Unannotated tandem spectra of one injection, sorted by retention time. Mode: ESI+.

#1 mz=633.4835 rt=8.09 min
mz 615.602 ab 4
mz 633.493 ab 100

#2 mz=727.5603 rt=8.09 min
mz 327.222 ab 4
mz 341.209 ab 3
mz 454.345 ab 2
mz 645.524 ab 11
mz 645.555 ab 3
mz 665.490 ab 5
mz 665.519 ab 7
mz 669.498 ab 9
mz 686.448 ab 15
mz 727.557 ab 100

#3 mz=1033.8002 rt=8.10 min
mz 413.267 ab 44
mz 642.584 ab 4
mz 643.530 ab 100
mz 643.605 ab 4
mz 1033.800 ab 35

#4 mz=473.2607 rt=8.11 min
mz 59.060 ab 4
mz 59.067 ab 5
mz 378.901 ab 8
mz 473.261 ab 100

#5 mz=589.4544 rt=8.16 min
mz 59.062 ab 100
mz 221.119 ab 17

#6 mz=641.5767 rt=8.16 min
mz 264.267 ab 5
mz 301.285 ab 4
mz 301.316 ab 11
mz 339.285 ab 10
mz 340.278 ab 11
mz 341.292 ab 10
mz 344.324 ab 6
mz 604.554 ab 16
mz 605.563 ab 5
mz 606.545 ab 100
mz 623.615 ab 66

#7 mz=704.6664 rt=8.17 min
mz 59.063 ab 4
mz 59.069 ab 3
mz 184.066 ab 1
mz 184.078 ab 3
mz 185.071 ab 4
mz 335.229 ab 2
mz 336.223 ab 1
mz 369.345 ab 15
mz 370.345 ab 3
mz 370.355 ab 10
mz 704.674 ab 100

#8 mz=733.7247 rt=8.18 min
mz 71.061 ab 100
mz 184.070 ab 82
mz 185.072 ab 10

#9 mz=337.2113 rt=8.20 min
mz 59.063 ab 100
mz 337.209 ab 66

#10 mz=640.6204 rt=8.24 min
mz 282.271 ab 3
mz 318.301 ab 4
mz 339.289 ab 10
mz 340.298 ab 7
mz 604.601 ab 4
mz 605.540 ab 75
mz 605.580 ab 3
mz 622.609 ab 59
mz 622.639 ab 24
mz 640.622 ab 100

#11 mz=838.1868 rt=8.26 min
mz 654.614 ab 78
mz 655.617 ab 9
mz 778.611 ab 100
mz 779.608 ab 20
mz 838.187 ab 12

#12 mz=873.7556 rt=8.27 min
mz 184.073 ab 12
mz 815.699 ab 100
mz 873.753 ab 20

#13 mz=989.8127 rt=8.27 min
mz 184.072 ab 11
mz 815.695 ab 89
mz 989.811 ab 100

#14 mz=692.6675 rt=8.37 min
mz 59.063 ab 6
mz 301.139 ab 10
mz 302.136 ab 5
mz 302.152 ab 4
mz 413.265 ab 23
mz 414.268 ab 37
mz 616.602 ab 5
mz 674.633 ab 3
mz 692.665 ab 100

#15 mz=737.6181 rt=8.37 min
mz 59.065 ab 4
mz 74.100 ab 3
mz 436.913 ab 1
mz 579.523 ab 3
mz 579.538 ab 7
mz 702.559 ab 2
mz 720.495 ab 4
mz 737.614 ab 100

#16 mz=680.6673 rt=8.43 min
mz 59.063 ab 5
mz 381.301 ab 4
mz 383.318 ab 5
mz 439.205 ab 5
mz 495.267 ab 18
mz 551.329 ab 20
mz 607.391 ab 30
mz 663.454 ab 100
mz 680.668 ab 57

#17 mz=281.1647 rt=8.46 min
mz 122.032 ab 5
mz 123.033 ab 4
mz 149.022 ab 57
mz 150.026 ab 92
mz 151.029 ab 100
mz 205.089 ab 8
mz 206.088 ab 14
mz 207.091 ab 19
mz 281.166 ab 24

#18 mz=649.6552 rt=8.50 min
mz 264.269 ab 17
mz 265.274 ab 13
mz 613.610 ab 10
mz 631.624 ab 100

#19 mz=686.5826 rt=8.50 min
mz 113.134 ab 8
mz 149.023 ab 40
mz 167.034 ab 13
mz 205.082 ab 8
mz 279.157 ab 59
mz 318.241 ab 6
mz 385.330 ab 44
mz 391.283 ab 100
mz 408.337 ab 15
mz 523.479 ab 4
mz 570.444 ab 4
mz 598.488 ab 9
mz 651.585 ab 17
mz 651.611 ab 8
mz 669.592 ab 5
mz 669.615 ab 10
mz 669.648 ab 6

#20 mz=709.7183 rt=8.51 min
mz 59.060 ab 1
mz 59.065 ab 1
mz 60.062 ab 1
mz 88.114 ab 14
mz 236.247 ab 2
mz 264.267 ab 4
mz 496.277 ab 2
mz 552.316 ab 1
mz 552.339 ab 1
mz 586.588 ab 4
mz 604.592 ab 3
mz 604.616 ab 11
mz 608.383 ab 4
mz 608.418 ab 2
mz 622.597 ab 3
mz 622.620 ab 5
mz 664.472 ab 9
mz 709.717 ab 100

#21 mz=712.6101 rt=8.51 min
mz 339.296 ab 32
mz 369.353 ab 32
mz 411.298 ab 9
mz 605.552 ab 8
mz 677.565 ab 100
mz 677.603 ab 27

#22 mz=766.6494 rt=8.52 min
mz 86.073 ab 10
mz 88.115 ab 21
mz 102.128 ab 13
mz 103.133 ab 18
mz 184.070 ab 35
mz 306.271 ab 12
mz 369.346 ab 17
mz 371.359 ab 9
mz 467.359 ab 24
mz 493.396 ab 100
mz 577.498 ab 16
mz 581.525 ab 25
mz 605.527 ab 22
mz 605.557 ab 25
mz 664.437 ab 17
mz 706.504 ab 6
mz 706.577 ab 12
mz 707.495 ab 18
mz 749.520 ab 43

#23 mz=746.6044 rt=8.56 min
mz 175.149 ab 14
mz 184.074 ab 35
mz 282.275 ab 9
mz 369.331 ab 10
mz 369.346 ab 40
mz 369.375 ab 10
mz 430.357 ab 11
mz 432.354 ab 100
mz 432.378 ab 16
mz 638.559 ab 39
mz 645.543 ab 20
mz 668.573 ab 13
mz 686.546 ab 14
mz 686.585 ab 7
mz 711.610 ab 7

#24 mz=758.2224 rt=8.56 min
mz 147.063 ab 1
mz 184.072 ab 4
mz 207.033 ab 1
mz 221.084 ab 2
mz 266.997 ab 1
mz 281.050 ab 10
mz 295.100 ab 2
mz 326.959 ab 1
mz 341.015 ab 4
mz 355.070 ab 3
mz 415.047 ab 3
mz 429.086 ab 5
mz 503.107 ab 10
mz 758.222 ab 100

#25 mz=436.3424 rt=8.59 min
mz 55.056 ab 3
mz 149.023 ab 34
mz 261.042 ab 14
mz 279.158 ab 46
mz 377.121 ab 8
mz 377.138 ab 27
mz 391.280 ab 60
mz 391.297 ab 16
mz 436.336 ab 100

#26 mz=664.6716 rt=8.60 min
mz 278.284 ab 9
mz 279.289 ab 5
mz 328.078 ab 4
mz 370.357 ab 7
mz 384.139 ab 7
mz 439.202 ab 8
mz 440.209 ab 19
mz 495.271 ab 27
mz 496.270 ab 64
mz 551.326 ab 19
mz 552.335 ab 74
mz 607.396 ab 13
mz 608.393 ab 100
mz 629.538 ab 18
mz 646.590 ab 4
mz 646.638 ab 40
mz 647.673 ab 9
mz 664.667 ab 59

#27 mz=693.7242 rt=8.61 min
mz 88.112 ab 17
mz 262.265 ab 3
mz 301.140 ab 15
mz 302.142 ab 23
mz 302.162 ab 4
mz 303.153 ab 4
mz 303.161 ab 3
mz 393.321 ab 5
mz 395.348 ab 11
mz 396.351 ab 7
mz 413.260 ab 13
mz 413.277 ab 27
mz 414.243 ab 7
mz 414.270 ab 34
mz 414.286 ab 18
mz 415.263 ab 13
mz 415.284 ab 23
mz 606.615 ab 15
mz 630.598 ab 6
mz 630.629 ab 14
mz 631.606 ab 6
mz 658.595 ab 36
mz 658.619 ab 9
mz 675.593 ab 7
mz 675.663 ab 7
mz 676.564 ab 9
mz 693.721 ab 100

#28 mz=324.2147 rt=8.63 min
mz 88.118 ab 11
mz 113.054 ab 8
mz 139.009 ab 18
mz 149.022 ab 100
mz 205.084 ab 74
mz 279.159 ab 69
mz 307.186 ab 27

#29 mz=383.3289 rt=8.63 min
mz 81.069 ab 2
mz 301.138 ab 57
mz 383.333 ab 100

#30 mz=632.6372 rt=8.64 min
mz 262.249 ab 2
mz 263.254 ab 1
mz 264.260 ab 2
mz 265.269 ab 1
mz 266.287 ab 12
mz 268.293 ab 2
mz 606.612 ab 1
mz 614.619 ab 17
mz 632.636 ab 100

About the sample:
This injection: run type: pooled QC
Study: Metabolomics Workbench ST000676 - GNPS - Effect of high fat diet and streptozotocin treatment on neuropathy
